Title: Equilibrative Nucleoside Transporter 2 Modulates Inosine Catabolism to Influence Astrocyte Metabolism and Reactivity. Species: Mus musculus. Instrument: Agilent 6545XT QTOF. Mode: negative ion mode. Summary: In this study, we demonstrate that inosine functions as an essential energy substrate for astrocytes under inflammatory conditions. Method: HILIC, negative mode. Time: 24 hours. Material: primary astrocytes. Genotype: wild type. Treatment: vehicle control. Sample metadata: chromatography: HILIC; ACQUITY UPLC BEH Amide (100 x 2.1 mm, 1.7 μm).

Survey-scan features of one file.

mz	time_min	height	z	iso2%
252.9	6.01	2.9e2	-	-
131.1	6.09	3.2e2	-	-
265.1	6.09	3.1e2	-	-
255.2	6.10	2.8e2	-	-
78.0	6.15	3.0e2	-	-
123.9	6.19	3.0e2	-	-
192.0	6.25	2.8e2	-	-
174.9	6.25	3.0e2	-	-
62.0	6.30	3.5e2	-	-
116.9	6.33	3.7e2	-	-
535.6	6.34	3.3e2	-	-
155.9	6.40	3.6e2	-	-
174.0	6.41	3.4e2	-	-
62.0	6.43	3.2e2	-	-
192.0	6.50	3.0e2	-	-
80.9	6.66	3.7e2	-	-
234.0	7.15	3.7e2	-	-
167.0	7.27	3.5e2	-	-
257.0	7.30	2.8e2	-	-
292.9	7.34	3.3e2	-	-
189.0	7.47	2.9e2	-	-
292.9	7.48	3.5e2	-	-
417.1	7.51	2.9e2	-	-
435.1	7.53	3.1e2	-	-
1239.4	7.59	3.5e2	1	-
221.0	7.65	2.7e2	-	-
417.1	7.68	3.3e2	-	-
198.0	7.73	3.1e2	-	-
221.0	7.83	2.8e2	-	-
417.1	7.89	2.6e2	-	-
167.0	7.98	3.3e2	-	-
198.0	7.99	2.9e2	-	-
416.1	8.02	2.9e2	-	-
483.7	8.02	2.8e2	-	-
234.9	8.09	3.3e2	-	-
417.1	8.12	3.1e2	-	-
120.0	8.16	2.9e2	-	-
477.7	8.17	3.2e2	-	-
80.9	8.25	3.3e2	-	-
483.7	8.28	3.4e2	-	-
221.0	8.29	3.0e2	-	-
62.0	8.40	3.4e2	-	-
477.7	8.48	3.0e2	-	-
80.9	8.48	2.6e2	-	-
478.1	8.50	3.6e2	-	-
416.1	8.59	3.6e2	-	-
120.0	8.61	2.7e2	-	-
62.0	8.62	3.7e2	-	-
344.0	8.63	2.9e2	-	-
426.1	8.64	3.5e2	-	-
483.7	8.68	3.2e2	-	-
260.1	8.71	2.7e2	-	-
344.0	8.72	2.8e2	-	-
467.0	8.72	3.3e2	-	-
233.0	8.73	2.7e2	-	-
199.0	8.84	2.4e2	-	-
198.0	8.86	3.1e2	-	-
477.7	8.88	2.9e2	-	-
66.0	8.92	2.6e2	-	-
83.0	8.97	3.7e2	-	-
221.0	8.99	3.0e2	-	-
199.0	9.00	2.4e2	-	-
80.9	9.05	3.3e2	-	-
252.0	9.05	2.8e2	-	-
198.0	9.07	3.1e2	-	-
83.0	9.17	3.2e2	-	-
221.0	9.18	3.3e2	-	-
478.1	9.18	2.7e2	-	-
120.0	9.19	3.2e2	-	-
80.9	9.22	3.0e2	-	-
416.1	9.22	3.1e2	-	-
137.9	9.23	3.3e2	-	-
198.0	9.26	3.5e2	-	-
199.0	9.31	3.2e2	-	-
344.0	9.32	3.0e2	-	-
120.0	9.32	3.6e2	-	-
301.0	9.34	2.8e2	-	-
478.1	9.35	3.3e2	-	-
66.0	9.37	2.6e2	-	-
198.0	9.38	2.9e2	-	-
83.0	9.39	3.6e2	-	-
120.0	9.41	3.1e2	-	-
301.0	9.44	3.4e2	-	-
544.4	9.44	2.8e2	-	-
281.1	9.55	3.1e2	-	-
469.1	9.56	3.5e2	-	-
221.0	9.57	3.6e2	-	-
272.1	9.57	3.1e2	-	-
199.0	9.58	2.8e2	-	-
120.0	9.59	3.5e2	-	-
361.0	9.61	2.4e2	-	-
281.5	9.62	2.8e2	-	-
62.0	9.65	3.2e2	-	-
120.0	9.66	3.7e2	-	-
381.7	9.67	2.6e2	-	-
477.4	9.69	2.9e2	-	-
221.0	9.71	2.6e2	-	-
347.1	9.72	3.2e2	-	-
372.1	9.72	2.9e2	-	-
208.0	9.72	2.8e2	-	-
199.0	9.73	3.1e2	-	-
312.1	9.74	3.0e2	-	-
544.4	9.74	2.5e2	-	-
66.0	9.77	3.0e2	-	-
544.8	9.77	3.0e2	-	-
80.9	9.81	2.5e2	-	-
372.1	9.82	2.8e2	-	-
62.0	9.86	2.4e2	-	-
617.1	9.88	2.9e2	-	-
466.9	9.89	3.2e2	-	-
120.0	9.91	3.3e2	-	-
361.0	9.91	2.6e2	-	-
208.0	9.92	3.0e2	-	-
80.9	9.94	3.5e2	-	-
347.1	9.95	2.7e2	-	-
199.0	9.96	3.2e2	-	-
617.1	9.99	2.8e2	-	-
337.9	9.99	2.7e2	-	-
301.0	10.01	3.5e2	-	-
550.1	10.01	3.4e2	-	-
544.4	10.01	3.0e2	-	-
489.7	10.02	3.4e2	-	-
335.9	10.04	2.8e2	-	-
312.1	10.06	2.5e2	-	-
373.1	10.06	2.4e2	-	-
80.9	10.07	2.6e2	-	-
62.0	10.08	2.9e2	-	-
116.9	10.11	3.1e2	-	-
66.0	10.11	2.9e2	-	-
467.0	10.12	3.6e2	-	-
281.5	10.12	3.1e2	-	-
360.9	10.13	3.0e2	-	-
120.0	10.18	3.0e2	-	-
608.1	10.19	3.0e2	-	-
462.7	10.21	3.0e2	-	-
120.0	10.25	3.7e2	-	-
372.1	10.27	3.5e2	-	-
80.9	10.28	3.0e2	-	-
335.9	10.28	2.7e2	-	-
281.1	10.29	3.8e2	-	-
468.7	10.29	3.6e2	-	-
489.7	10.30	3.5e2	-	-
120.0	10.31	3.6e2	-	-
62.0	10.31	3.0e2	-	-
337.9	10.36	3.0e2	-	-
381.7	10.36	2.6e2	-	-
469.4	10.38	3.6e2	-	-
116.9	10.38	2.9e2	-	-
404.1	10.39	3.3e2	-	-
360.9	10.39	2.7e2	-	-
85.0	10.40	3.3e2	-	-
466.8	10.40	2.8e2	-	-
490.1	10.42	3.4e2	-	-
335.9	10.42	3.1e2	-	-
544.8	10.43	3.6e2	-	-
608.1	10.43	3.1e2	-	-
282.7	10.46	3.2e2	-	-
272.1	10.47	3.7e2	-	-
544.4	10.47	3.6e2	-	-
312.1	10.49	3.3e2	-	-
281.1	10.50	3.0e2	-	-
66.0	10.54	3.5e2	-	-
544.4	10.55	3.6e2	-	-
456.0	10.57	3.1e2	-	-
337.9	10.59	2.9e2	-	-
544.8	10.60	3.3e2	-	-
373.1	10.61	3.2e2	-	-
489.1	10.61	3.1e2	-	-
80.9	10.61	3.0e2	-	-
85.0	10.62	2.9e2	-	-
468.7	10.63	3.5e2	-	-
483.1	10.66	2.9e2	-	-
335.9	10.70	3.0e2	-	-
544.8	10.71	3.1e2	-	-
116.9	10.72	2.9e2	-	-
361.0	10.73	2.7e2	-	-
475.0	10.74	2.7e2	-	-
484.4	10.75	3.2e2	-	-
490.1	10.76	2.6e2	-	-
445.1	10.76	2.5e2	-	-
111.0	10.78	2.8e2	-	-
474.9	10.78	2.5e2	-	-
426.6	10.80	2.8e2	-	-
62.0	10.80	2.6e2	-	-
455.9	10.81	3.0e2	-	-
312.1	10.81	3.0e2	-	-
272.1	10.81	3.1e2	-	-
361.0	10.82	3.1e2	-	-
469.4	10.82	2.9e2	-	-
467.3	10.83	2.7e2	-	-
199.0	10.84	3.6e2	-	-
282.7	10.84	3.3e2	-	-
460.1	10.87	2.7e2	-	-
468.7	10.91	3.4e2	-	-
111.0	10.91	3.6e2	-	-
462.6	10.92	3.2e2	-	-
490.1	10.93	3.4e2	-	-
312.1	10.93	3.4e2	-	-
335.9	10.93	2.9e2	-	-
623.1	10.94	3.0e2	-	-
